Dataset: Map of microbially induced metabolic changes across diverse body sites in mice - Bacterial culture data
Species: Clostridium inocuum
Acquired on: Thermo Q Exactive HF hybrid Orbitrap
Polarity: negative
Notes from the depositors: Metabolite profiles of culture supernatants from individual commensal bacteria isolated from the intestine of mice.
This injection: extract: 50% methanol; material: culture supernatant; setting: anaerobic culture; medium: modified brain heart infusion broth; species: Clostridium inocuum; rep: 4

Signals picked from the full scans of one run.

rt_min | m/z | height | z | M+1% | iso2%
7.78 | 505.297 | 1.7e4 | - | - | -
7.78 | 332.138 | 1.7e4 | - | - | -
7.78 | 345.105 | 1.3e4 | - | - | -
7.79 | 358.197 | 7.2e4 | 1 | 17 | -
7.79 | 383.228 | 2.1e4 | 1 | 21 | -
7.79 | 380.181 | 1.0e4 | - | - | -
7.81 | 258.145 | 3.8e4 | - | - | -
7.81 | 272.160 | 3.1e4 | - | - | -
7.81 | 373.207 | 1.7e4 | 1 | 16 | -
7.81 | 319.090 | 1.2e4 | - | - | -
7.82 | 112.963 | 4.3e4 | - | - | -
7.82 | 113.008 | 3.2e4 | - | - | -
7.82 | 511.215 | 1.4e4 | 1 | 28 | -
7.82 | 123.911 | 1.4e4 | - | - | -
7.83 | 285.105 | 9.5e4 | 1 | 10 | -
7.83 | 278.113 | 3.5e4 | - | - | -
7.83 | 357.213 | 2.4e4 | - | - | -
7.83 | 173.092 | 2.2e4 | - | - | -
7.83 | 304.129 | 1.9e4 | 1 | 20 | -
7.83 | 615.312 | 1.7e4 | 1 | 37 | -
7.84 | 287.067 | 7.1e4 | 1 | 10 | -
7.84 | 323.082 | 4.8e4 | 1 | 8 | -
7.84 | 215.103 | 2.8e4 | 1 | 14 | -
7.84 | 143.118 | 1.9e4 | - | - | -
7.84 | 384.173 | 1.7e4 | - | - | -
7.84 | 188.105 | 1.7e4 | - | - | -
7.86 | 271.069 | 1.6e4 | - | - | -
7.86 | 391.069 | 1.0e4 | - | - | -
7.87 | 161.045 | 5.0e4 | 1 | 7 | -
7.87 | 114.989 | 4.6e4 | - | - | -
7.87 | 341.107 | 4.6e4 | 1 | 13 | -
7.87 | 455.100 | 4.1e4 | 1 | 17 | -
7.87 | 461.271 | 1.9e4 | - | - | -
7.87 | 179.055 | 1.2e4 | - | - | -
7.87 | 540.229 | 1.1e4 | - | - | -
7.88 | 279.097 | 4.6e4 | 1 | 11 | -
7.88 | 226.799 | 2.5e4 | - | - | -
7.88 | 123.911 | 1.8e4 | - | - | -
7.88 | 260.103 | 1.4e4 | - | - | -
7.89 | 249.807 | 5.7e4 | - | - | -
7.89 | 316.737 | 5.5e4 | - | - | -
7.89 | 121.913 | 4.1e4 | - | - | -
7.89 | 501.254 | 3.4e4 | 1 | 25 | -
7.89 | 277.118 | 1.5e4 | - | - | -
7.89 | 415.218 | 1.3e4 | 1 | 21 | -
7.91 | 159.869 | 7.7e4 | - | - | -
7.91 | 316.132 | 1.7e4 | - | - | -
7.91 | 315.166 | 1.5e4 | - | - | -
7.91 | 336.155 | 1.3e4 | - | - | -
7.91 | 215.139 | 1.2e4 | - | - | -
7.92 | 249.090 | 9.5e4 | 1 | 9 | -
7.92 | 643.310 | 4.2e4 | 1 | 33 | -
7.92 | 317.077 | 1.2e4 | - | - | -
7.92 | 439.218 | 1.1e4 | 1 | 20 | -
7.92 | 486.255 | 1.1e4 | - | - | -
7.92 | 387.223 | 9.4e3 | - | - | -
7.93 | 226.801 | 5.1e4 | - | - | -
7.93 | 292.129 | 2.7e4 | - | - | -
7.93 | 356.181 | 2.0e4 | 1 | 20 | -
7.93 | 708.391 | 1.7e4 | 1 | 22 | -
7.94 | 421.207 | 9.9e3 | - | - | -
7.96 | 293.113 | 8.2e4 | 1 | 12 | -
7.96 | 343.197 | 1.9e4 | 1 | 16 | -
7.96 | 157.869 | 1.7e4 | 1 | 16 | 55
7.96 | 346.142 | 1.7e4 | - | - | -
7.96 | 644.338 | 1.2e4 | - | - | -
7.96 | 348.155 | 9.8e3 | - | - | -
7.97 | 302.171 | 8.3e4 | 1 | 12 | -
7.97 | 134.865 | 8.0e4 | - | - | -
7.97 | 270.145 | 7.4e4 | 1 | 13 | -
7.97 | 136.862 | 5.0e4 | - | - | -
7.97 | 113.008 | 3.2e4 | - | - | -
7.97 | 260.103 | 2.7e4 | - | - | -
7.97 | 228.797 | 2.2e4 | - | - | -
7.97 | 98.906 | 2.0e4 | - | - | -
7.97 | 319.089 | 1.9e4 | - | - | -
7.97 | 326.132 | 1.1e4 | - | - | -
7.97 | 576.232 | 1.0e4 | - | - | -
7.98 | 400.218 | 8.8e4 | 1 | 18 | -
7.98 | 206.102 | 3.3e4 | 1 | 8 | -
7.98 | 468.280 | 3.3e4 | 1 | 23 | -
7.98 | 212.114 | 2.0e4 | - | - | -
7.98 | 136.861 | 1.7e4 | - | - | -
7.98 | 320.127 | 1.5e4 | - | - | -
7.98 | 303.166 | 1.4e4 | - | - | -
7.98 | 144.977 | 1.1e4 | - | - | -
8.00 | 314.171 | 4.5e4 | 1 | 14 | -
8.00 | 408.080 | 1.7e4 | - | - | -
8.00 | 129.103 | 1.4e4 | - | - | -
8.00 | 313.100 | 1.3e4 | - | - | -
8.00 | 349.171 | 1.3e4 | - | - | -
8.01 | 327.116 | 8.1e4 | 1 | 12 | -
8.01 | 602.281 | 6.3e4 | 1 | 34 | 6
8.01 | 344.181 | 3.7e4 | - | - | -
8.01 | 314.132 | 3.3e4 | - | - | -
8.01 | 672.234 | 2.1e4 | - | - | -
8.01 | 324.166 | 1.6e4 | - | - | -
8.01 | 400.168 | 1.5e4 | - | - | -
8.01 | 349.098 | 1.4e4 | - | - | -
8.01 | 292.139 | 1.2e4 | - | - | -
8.01 | 322.139 | 1.2e4 | - | - | -
8.02 | 306.093 | 5.7e4 | - | - | -
8.02 | 385.207 | 5.3e4 | - | - | -
8.02 | 284.160 | 2.6e4 | 1 | 14 | -
8.02 | 413.239 | 1.7e4 | 1 | 25 | -
8.02 | 281.110 | 1.2e4 | - | - | -
8.03 | 230.063 | 8.7e4 | 1 | 6 | -
8.03 | 230.113 | 7.7e4 | - | - | -
8.03 | 229.079 | 6.8e4 | - | - | -
8.03 | 358.158 | 6.2e4 | 1 | 11 | -
8.03 | 728.342 | 6.1e4 | 1 | 36 | -
8.03 | 343.197 | 5.4e4 | 1 | 12 | -
8.03 | 254.025 | 4.3e4 | - | - | -
8.03 | 290.113 | 3.5e4 | - | - | -
8.03 | 158.043 | 3.3e4 | - | - | -
8.03 | 357.213 | 3.1e4 | - | - | -
8.03 | 202.011 | 2.1e4 | - | - | -
8.03 | 225.048 | 2.0e4 | - | - | -
8.03 | 72.009 | 1.5e4 | - | - | -
8.03 | 256.140 | 1.4e4 | - | - | -
8.03 | 219.122 | 1.4e4 | - | - | -
8.03 | 322.012 | 1.2e4 | - | - | -
8.03 | 273.051 | 1.2e4 | - | - | -
8.03 | 119.047 | 1.0e4 | - | - | -
8.05 | 281.113 | 7.7e4 | 1 | 11 | -
8.05 | 156.027 | 6.6e4 | - | - | -
8.05 | 271.090 | 4.5e4 | - | - | -
8.05 | 193.072 | 4.2e4 | - | - | -
8.05 | 342.140 | 2.2e4 | - | - | -
8.05 | 315.166 | 2.1e4 | - | - | -
8.05 | 142.981 | 1.3e4 | - | - | -
8.05 | 233.969 | 1.2e4 | - | - | -
8.05 | 199.069 | 1.0e4 | - | - | -
8.06 | 341.181 | 2.1e4 | 1 | 17 | -
8.06 | 286.077 | 1.3e4 | - | - | -
8.06 | 476.150 | 1.0e4 | - | - | -
8.06 | 484.275 | 1.0e4 | 1 | 39 | -
8.06 | 386.211 | 9.4e3 | - | - | -
8.06 | 718.373 | 9.3e3 | - | - | -
8.07 | 278.113 | 4.8e4 | - | - | -
8.07 | 472.239 | 4.7e4 | - | - | -
8.07 | 548.245 | 3.0e4 | - | - | -
8.07 | 265.093 | 2.1e4 | - | - | -
8.07 | 290.087 | 2.0e4 | 1 | 12 | -
8.07 | 218.115 | 1.7e4 | - | - | -
8.07 | 617.273 | 1.4e4 | 1 | 33 | -
8.07 | 227.103 | 1.4e4 | - | - | -
8.07 | 329.131 | 1.1e4 | - | - | -
8.07 | 353.092 | 1.1e4 | - | - | -
8.07 | 672.333 | 1.1e4 | 1 | 35 | -
8.08 | 262.085 | 6.8e4 | - | - | -
8.08 | 360.176 | 2.3e4 | - | - | -
8.08 | 303.062 | 1.7e4 | - | - | -
8.08 | 427.218 | 1.2e4 | 1 | 20 | -
8.10 | 250.093 | 7.4e4 | 1 | 12 | -
8.10 | 316.150 | 7.3e4 | 1 | 14 | -
8.10 | 439.218 | 3.3e4 | 1 | 21 | -
8.10 | 454.265 | 2.6e4 | 1 | 21 | -
8.10 | 349.160 | 1.8e4 | 1 | 19 | -
8.10 | 253.079 | 1.4e4 | - | - | -
8.10 | 364.147 | 1.1e4 | - | - | -
8.10 | 208.082 | 1.1e4 | - | - | -
8.11 | 241.079 | 7.5e4 | - | - | -
8.11 | 301.150 | 3.7e4 | - | - | -
8.11 | 386.152 | 1.8e4 | - | - | -
8.11 | 275.143 | 1.5e4 | - | - | -
8.11 | 688.326 | 1.1e4 | - | - | -
8.11 | 357.103 | 9.7e3 | - | - | -
8.11 | 417.233 | 9.7e3 | - | - | -
8.12 | 264.109 | 9.5e4 | - | - | -
8.12 | 447.190 | 5.2e4 | 1 | 20 | -
8.12 | 356.142 | 1.3e4 | - | - | -
8.12 | 473.223 | 1.3e4 | - | - | -
8.12 | 331.140 | 1.2e4 | - | - | -
8.12 | 245.125 | 9.8e3 | - | - | -
8.13 | 237.087 | 9.3e4 | 1 | 11 | -
8.13 | 293.113 | 6.4e4 | - | - | -
8.13 | 277.085 | 5.7e4 | - | - | -
8.13 | 174.076 | 5.3e4 | - | - | -
8.13 | 198.049 | 4.5e4 | - | - | -
8.13 | 300.155 | 9.7e3 | - | - | -
8.15 | 326.132 | 8.6e4 | 1 | 11 | -
8.15 | 360.187 | 6.1e4 | - | - | -
8.15 | 332.099 | 5.7e4 | - | - | -
8.15 | 406.192 | 4.4e4 | 1 | 17 | -
8.15 | 682.375 | 3.0e4 | - | - | -
8.15 | 242.125 | 2.0e4 | - | - | -
8.15 | 295.092 | 1.5e4 | - | - | -
8.15 | 259.142 | 1.1e4 | - | - | -
8.16 | 346.160 | 7.5e4 | 1 | 12 | -
8.16 | 187.108 | 7.3e4 | - | - | -
8.16 | 309.108 | 4.9e4 | - | - | -
8.16 | 373.171 | 4.1e4 | - | - | -
8.17 | 575.302 | 7.3e4 | - | - | -
8.17 | 116.928 | 5.8e4 | - | - | -
8.17 | 267.097 | 4.6e4 | 1 | 18 | -
8.17 | 360.176 | 2.2e4 | - | - | -
8.17 | 640.328 | 2.0e4 | - | - | -
8.17 | 201.037 | 1.0e4 | - | - | -
8.17 | 300.191 | 9.9e3 | - | - | -
8.17 | 486.233 | 9.7e3 | - | - | -
8.17 | 352.150 | 9.4e3 | - | - | -
8.19 | 316.150 | 9.1e4 | 1 | 12 | -
8.19 | 216.048 | 8.8e4 | - | - | -
8.19 | 329.181 | 5.9e4 | 1 | 13 | -
8.19 | 144.027 | 3.3e4 | - | - | -
8.19 | 348.122 | 2.6e4 | 1 | 14 | -
8.19 | 240.009 | 2.4e4 | - | - | -
8.19 | 421.181 | 2.3e4 | - | - | -
8.19 | 187.996 | 2.0e4 | - | - | -
8.19 | 355.197 | 1.7e4 | 1 | 16 | -
8.19 | 457.228 | 1.7e4 | - | - | -
8.19 | 313.139 | 1.2e4 | - | - | -
8.19 | 160.061 | 1.0e4 | - | - | -
8.19 | 252.098 | 9.7e3 | - | - | -
8.19 | 338.134 | 9.5e3 | - | - | -
8.20 | 113.035 | 8.2e4 | - | - | -
8.20 | 258.069 | 4.1e4 | - | - | -
8.20 | 114.019 | 4.0e4 | - | - | -
8.20 | 187.071 | 3.2e4 | - | - | -
8.20 | 575.336 | 2.1e4 | - | - | -
8.20 | 277.121 | 2.0e4 | - | - | -
8.20 | 248.904 | 1.4e4 | - | - | -
8.20 | 398.203 | 9.4e3 | - | - | -
8.21 | 230.113 | 3.8e4 | - | - | -
8.21 | 374.155 | 3.5e4 | 1 | 17 | -
8.21 | 213.048 | 2.7e4 | - | - | -
8.21 | 375.187 | 2.4e4 | - | - | -
8.21 | 273.108 | 2.0e4 | - | - | -
8.21 | 359.192 | 1.6e4 | - | - | -
8.21 | 445.228 | 1.1e4 | - | - | -
8.21 | 372.137 | 1.0e4 | - | - | -
8.22 | 256.129 | 7.0e4 | - | - | -
8.22 | 435.186 | 3.5e4 | 1 | 19 | -
8.22 | 146.923 | 3.1e4 | - | - | -
8.22 | 379.170 | 2.2e4 | 1 | 20 | -
8.22 | 248.959 | 2.1e4 | - | - | -
8.22 | 182.056 | 1.4e4 | - | - | -
8.22 | 283.090 | 1.2e4 | - | - | -
8.22 | 494.221 | 1.2e4 | - | - | -
8.24 | 412.218 | 7.3e4 | 1 | 16 | -
8.24 | 192.928 | 3.9e4 | - | - | -
8.24 | 302.134 | 3.7e4 | - | - | -
8.24 | 704.305 | 2.8e4 | 1 | 35 | -
8.24 | 594.250 | 2.7e4 | - | - | -
8.24 | 262.085 | 1.9e4 | - | - | -
8.24 | 241.118 | 1.6e4 | - | - | -
8.24 | 366.129 | 1.3e4 | - | - | -
8.25 | 642.321 | 1.4e4 | 1 | 24 | -
8.26 | 134.864 | 8.8e4 | - | - | -
8.26 | 164.835 | 8.1e4 | - | - | -
8.26 | 180.899 | 8.0e4 | - | - | -
8.26 | 318.165 | 6.2e4 | - | - | -
8.26 | 134.865 | 6.1e4 | - | - | -
8.26 | 672.334 | 4.0e4 | 1 | 37 | -
8.26 | 136.862 | 3.5e4 | - | - | -
8.26 | 655.255 | 3.1e4 | - | - | -
8.26 | 189.931 | 2.4e4 | - | - | -
8.26 | 502.773 | 1.7e4 | 2 | 37 | -
8.26 | 294.108 | 1.7e4 | - | - | -
8.26 | 181.071 | 1.5e4 | - | - | -
8.26 | 145.941 | 1.4e4 | - | - | -
8.26 | 372.187 | 1.1e4 | - | - | -
8.26 | 326.828 | 1.1e4 | - | - | -
8.26 | 136.861 | 9.9e3 | - | - | -
8.27 | 323.027 | 5.9e4 | 1 | 8 | -
8.27 | 116.920 | 4.4e4 | - | - | -
8.27 | 171.077 | 3.1e4 | - | - | -
8.27 | 477.281 | 2.6e4 | - | - | -
8.27 | 358.171 | 1.3e4 | - | - | -
8.27 | 224.076 | 1.1e4 | - | - | -
8.27 | 162.893 | 1.1e4 | - | - | -
8.27 | 420.197 | 1.1e4 | - | - | -
8.29 | 663.297 | 7.0e4 | 1 | 28 | -
8.29 | 331.161 | 3.6e4 | - | - | -
8.29 | 484.239 | 3.0e4 | - | - | -
8.29 | 298.100 | 1.6e4 | - | - | -
8.29 | 167.996 | 1.5e4 | - | - | -
8.29 | 312.116 | 1.4e4 | - | - | -
8.29 | 300.119 | 9.5e3 | - | - | -
8.30 | 257.074 | 4.0e4 | - | - | -
8.30 | 511.265 | 2.5e4 | - | - | -
8.30 | 573.265 | 2.0e4 | 1 | 30 | -
8.31 | 559.271 | 4.9e4 | - | - | -
8.31 | 500.234 | 4.4e4 | - | - | -
8.31 | 318.129 | 3.8e4 | - | - | -
8.31 | 380.228 | 3.5e4 | 1 | 15 | -
8.31 | 406.181 | 2.6e4 | - | - | -
8.31 | 470.223 | 2.3e4 | - | - | -
8.31 | 566.256 | 2.1e4 | - | - | -
8.31 | 361.171 | 1.5e4 | - | - | -
8.31 | 399.270 | 1.5e4 | - | - | -
8.31 | 417.197 | 1.4e4 | - | - | -
8.31 | 286.139 | 9.8e3 | - | - | -
8.32 | 346.160 | 8.8e4 | - | - | -
8.32 | 390.868 | 8.0e4 | 1 | 21 | -
8.32 | 301.150 | 6.9e4 | - | - | -
8.32 | 236.014 | 6.8e4 | - | - | -
8.32 | 332.145 | 5.7e4 | - | - | -
8.32 | 165.018 | 5.6e4 | - | - | -
8.32 | 229.936 | 5.4e4 | - | - | -
8.32 | 147.042 | 5.3e4 | - | - | -
8.32 | 362.874 | 4.6e4 | 1 | 17 | -
8.32 | 373.171 | 3.8e4 | 1 | 20 | -
8.32 | 514.249 | 3.8e4 | 1 | 23 | -
8.32 | 560.255 | 3.7e4 | 1 | 18 | -
8.32 | 173.092 | 3.6e4 | - | - | -
8.32 | 61.988 | 3.3e4 | - | - | -
8.32 | 431.150 | 3.0e4 | - | - | -
8.32 | 296.064 | 2.6e4 | - | - | -
8.32 | 317.019 | 2.5e4 | - | - | -
8.32 | 245.113 | 2.4e4 | - | - | -
8.32 | 309.108 | 2.3e4 | - | - | -
8.32 | 650.349 | 2.3e4 | 1 | 31 | -
8.32 | 84.009 | 2.2e4 | - | - | -
8.32 | 230.006 | 2.1e4 | - | - | -
8.32 | 259.129 | 1.9e4 | - | - | -
8.32 | 187.006 | 1.7e4 | - | - | -
8.32 | 129.019 | 1.7e4 | - | - | -
8.32 | 407.165 | 1.6e4 | - | - | -
8.32 | 340.197 | 1.5e4 | - | - | -
8.32 | 405.197 | 1.5e4 | - | - | -
8.32 | 147.029 | 1.5e4 | - | - | -
8.32 | 594.250 | 1.4e4 | - | - | -
8.32 | 121.029 | 1.4e4 | - | - | -
8.32 | 117.019 | 1.3e4 | - | - | -
8.32 | 251.988 | 1.1e4 | - | - | -
8.32 | 119.976 | 1.1e4 | - | - | -
8.32 | 335.144 | 1.1e4 | - | - | -
8.32 | 327.166 | 1.0e4 | - | - | -
8.32 | 178.050 | 1.0e4 | - | - | -
8.32 | 102.933 | 9.9e3 | - | - | -
8.32 | 230.012 | 9.4e3 | - | - | -
8.32 | 445.192 | 9.3e3 | - | - | -
8.33 | 290.134 | 8.9e4 | - | - | -
8.33 | 475.202 | 8.7e4 | - | - | -
8.33 | 685.315 | 8.7e4 | 2 | 63 | -
8.33 | 463.148 | 3.9e4 | - | - | -
8.33 | 543.276 | 3.4e4 | - | - | -
8.33 | 502.213 | 3.1e4 | - | - | -
8.33 | 716.344 | 2.5e4 | - | - | -
8.33 | 371.192 | 2.4e4 | - | - | -
8.33 | 501.229 | 2.0e4 | - | - | -
8.33 | 299.135 | 1.4e4 | - | - | -
8.33 | 365.155 | 1.3e4 | - | - | -
8.33 | 101.072 | 1.3e4 | - | - | -
8.33 | 405.249 | 1.1e4 | - | - | -
8.33 | 458.224 | 9.7e3 | - | - | -
8.35 | 202.082 | 5.2e4 | - | - | -
8.36 | 371.265 | 6.1e4 | 1 | 17 | -
8.36 | 428.213 | 5.4e4 | - | - | -
8.36 | 604.245 | 4.9e4 | 1 | 29 | -
8.36 | 213.048 | 3.6e4 | - | - | -
8.36 | 431.176 | 2.6e4 | - | - | -
8.36 | 287.135 | 2.5e4 | - | - | -
8.36 | 413.163 | 1.8e4 | - | - | -
8.36 | 444.208 | 1.2e4 | - | - | -
8.37 | 336.857 | 6.0e4 | - | - | -
8.37 | 258.914 | 4.6e4 | - | - | -
8.37 | 157.011 | 3.5e4 | - | - | -
8.37 | 306.093 | 3.3e4 | - | - | -
8.37 | 92.920 | 2.3e4 | - | - | -
8.37 | 299.918 | 1.9e4 | - | - | -
8.37 | 349.865 | 1.6e4 | - | - | -
8.37 | 326.902 | 1.4e4 | - | - | -
8.37 | 113.008 | 1.3e4 | - | - | -
8.37 | 423.234 | 1.2e4 | - | - | -
8.37 | 130.874 | 1.1e4 | - | - | -
8.38 | 164.835 | 9.6e4 | - | - | -
8.38 | 304.032 | 8.8e4 | - | - | -
8.38 | 174.088 | 6.5e4 | - | - | -
8.38 | 136.909 | 5.2e4 | - | - | -
8.38 | 252.145 | 3.9e4 | - | - | -
8.38 | 503.160 | 2.9e4 | - | - | -
8.38 | 188.932 | 2.8e4 | - | - | -
8.38 | 131.082 | 2.8e4 | - | - | -
8.38 | 182.896 | 2.2e4 | - | - | -
8.38 | 144.943 | 2.2e4 | - | - | -
8.38 | 158.846 | 1.9e4 | - | - | -
8.38 | 138.906 | 1.6e4 | - | - | -
8.38 | 460.203 | 1.4e4 | - | - | -
8.38 | 191.928 | 1.1e4 | - | - | -
8.40 | 180.899 | 8.4e4 | - | - | -
8.40 | 131.046 | 8.0e4 | - | - | -
8.40 | 232.093 | 5.5e4 | - | - | -
8.40 | 146.923 | 5.4e4 | - | - | -
8.40 | 499.250 | 5.0e4 | - | - | -
8.40 | 117.919 | 4.4e4 | - | - | -
8.40 | 145.098 | 2.8e4 | - | - | -
8.40 | 385.255 | 2.7e4 | - | - | -
8.40 | 335.132 | 2.0e4 | - | - | -
8.40 | 100.915 | 1.3e4 | - | - | -
8.40 | 288.119 | 1.2e4 | - | - | -
8.40 | 463.265 | 1.2e4 | - | - | -
8.40 | 478.676 | 9.9e3 | - | - | -
8.40 | 367.070 | 9.4e3 | - | - | -
8.41 | 617.310 | 6.4e4 | 1 | 33 | -
8.41 | 243.059 | 6.2e4 | - | - | -
8.41 | 346.054 | 3.0e4 | - | - | -
8.41 | 566.748 | 3.0e4 | - | - | -
